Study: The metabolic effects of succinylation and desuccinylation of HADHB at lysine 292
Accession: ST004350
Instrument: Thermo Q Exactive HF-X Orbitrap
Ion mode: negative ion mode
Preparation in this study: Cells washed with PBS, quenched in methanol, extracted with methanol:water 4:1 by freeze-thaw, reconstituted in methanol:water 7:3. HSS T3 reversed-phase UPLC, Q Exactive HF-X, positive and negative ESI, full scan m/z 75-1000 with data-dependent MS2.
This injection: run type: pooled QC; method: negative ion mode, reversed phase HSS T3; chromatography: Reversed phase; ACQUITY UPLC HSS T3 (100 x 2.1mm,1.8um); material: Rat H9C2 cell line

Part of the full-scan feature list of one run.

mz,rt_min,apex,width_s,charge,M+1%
84.0081,6.79,6.5e6,5,-,-
452.2758,6.80,3.7e7,4,1,23
554.3465,6.81,2.7e7,4,1,27
319.1543,6.81,2.6e7,4,1,15
502.2937,6.81,7.8e6,12,1,26
295.2277,6.83,1.1e7,6,1,20
277.1792,6.84,8.5e7,5,-,-
221.1532,6.85,1.8e8,4,1,16
248.1654,6.85,6.8e6,4,1,26
269.2110,6.86,5.3e7,7,1,18
84.0081,6.86,8.5e6,4,-,-
239.0586,6.86,6.7e6,9,1,19
283.2644,6.88,3.4e8,10,1,21
187.1664,6.88,2.4e8,4,1,12
223.0274,6.88,1.8e7,7,-,-
185.1540,6.88,1.7e7,13,-,-
307.1895,6.88,7.9e6,4,1,18
186.1598,6.88,7.0e6,4,-,-
528.3084,6.88,6.6e6,6,1,36
233.1533,6.89,1.5e8,4,1,17
293.2125,6.90,7.5e6,6,1,23
478.2938,6.91,3.8e7,8,1,25
580.3592,6.91,1.0e7,5,1,31
373.0437,6.94,5.8e7,7,1,32
106.0397,6.94,2.8e7,2,-,-
199.1690,6.94,1.0e7,5,-,-
295.1216,6.95,2.9e7,4,1,21
311.2936,6.95,2.7e7,6,1,22
279.0906,6.95,6.4e6,5,-,-
433.0644,6.95,6.3e6,4,1,28
436.2844,6.97,7.2e7,5,1,23
297.2421,6.97,2.5e7,7,1,20
473.2804,6.97,1.2e7,28,-,-
311.1668,6.99,1.1e8,12,1,21
134.8934,6.99,7.1e7,8,1,11
265.1466,6.99,5.8e7,6,1,14
297.1513,6.99,5.4e7,5,1,17
158.9378,6.99,4.6e7,16,-,-
747.5160,6.99,2.4e7,7,-,-
483.2731,6.99,2.3e7,7,1,25
